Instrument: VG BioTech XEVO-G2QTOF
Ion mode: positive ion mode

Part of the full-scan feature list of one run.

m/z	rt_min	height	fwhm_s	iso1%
271.975	12.01	3.1e2	3	-
419.311	12.02	5.0e2	1	-
375.210	12.02	5.5e2	1	-
158.097	12.02	3.6e2	3	-
207.160	12.03	3.1e2	1	-
229.139	12.03	4.5e2	3	-
251.187	12.03	4.0e2	0	-
289.140	12.03	4.2e2	2	-
217.106	12.03	4.9e2	1	-
187.126	12.03	2.7e2	1	-
419.315	12.04	5.5e2	1	18
231.102	12.04	3.7e2	2	-
234.017	12.04	6.5e2	1	-
139.914	12.04	4.2e2	2	-
375.221	12.04	4.1e2	1	26
422.297	12.04	2.7e2	1	-
217.102	12.05	4.8e2	1	-
354.284	12.05	3.2e2	1	-
234.022	12.06	6.4e2	1	-
249.207	12.06	4.5e2	1	-
266.149	12.06	3.2e2	1	-
182.190	12.06	5.4e2	1	-
215.124	12.06	5.0e2	3	-
196.064	12.06	3.8e2	1	-
149.022	12.06	2.8e2	1	-
419.313	12.06	3.8e2	1	-
130.160	12.07	3.8e2	3	-
289.145	12.07	3.7e2	1	-
271.978	12.07	3.1e2	2	-
266.159	12.07	3.0e2	1	-
233.079	12.07	4.9e2	1	-
368.299	12.07	4.2e2	3	-
104.106	12.07	3.4e2	1	-
231.098	12.07	3.9e2	1	-
232.014	12.07	3.2e2	2	-
170.094	12.08	3.7e2	2	-
419.316	12.08	3.7e2	1	-
289.139	12.09	3.8e2	2	-
130.156	12.09	3.5e2	2	-
146.979	12.09	5.1e2	1	-
217.105	12.09	5.0e2	3	-
174.126	12.09	4.8e2	2	-
104.107	12.10	4.4e2	3	-
271.184	12.10	6.3e2	1	-
139.914	12.10	3.1e2	2	-
354.291	12.10	2.9e2	1	-
158.097	12.10	3.5e2	1	-
182.193	12.11	4.4e2	1	-
249.210	12.11	3.3e2	1	-
136.022	12.11	2.8e2	1	-
187.127	12.11	3.4e2	1	-
289.143	12.11	6.0e2	1	-
174.128	12.11	4.7e2	8	-
359.241	12.11	3.2e2	3	-
146.980	12.12	5.8e2	2	-
171.150	12.12	4.8e2	3	-
547.364	12.12	2.9e2	1	-
171.147	12.12	3.5e2	1	-
229.145	12.13	5.2e2	2	-
196.064	12.13	3.5e2	3	-
429.250	12.13	3.2e2	1	-
217.105	12.13	4.4e2	2	-
158.098	12.13	3.1e2	1	-
249.208	12.13	3.0e2	1	-
139.915	12.13	4.8e2	3	-
705.139	12.13	4.1e2	0	-
233.082	12.13	5.6e2	1	-
684.201	12.14	3.4e2	2	39
457.271	12.14	3.2e2	1	-
104.107	12.14	4.8e2	1	-
146.977	12.14	3.3e2	1	-
429.243	12.15	5.6e2	2	-
102.128	12.15	3.2e2	1	-
196.067	12.15	3.0e2	1	-
698.218	12.15	2.9e2	2	-
207.159	12.15	2.9e2	1	-
705.131	12.15	4.4e2	4	59
231.100	12.15	3.9e2	5	-
249.205	12.15	3.4e2	2	-
368.301	12.15	4.5e2	4	-
233.079	12.15	5.2e2	2	-
217.103	12.16	3.7e2	0	-
130.159	12.16	4.4e2	0	-
229.141	12.16	6.3e2	5	-
171.146	12.16	3.4e2	1	-
234.017	12.16	4.6e2	2	-
130.158	12.17	3.3e2	1	-
233.083	12.17	3.6e2	2	-
391.285	12.17	3.8e2	1	-
684.204	12.17	3.7e2	3	-
249.208	12.18	3.9e2	3	-
171.150	12.18	4.8e2	2	-
289.145	12.18	4.3e2	1	-
231.104	12.19	4.7e2	1	-
429.239	12.19	4.5e2	1	-
331.209	12.19	3.0e2	1	-
130.158	12.20	2.7e2	1	-
368.312	12.20	2.7e2	1	-
232.018	12.20	2.7e2	1	-
338.342	12.21	5.3e2	1	-
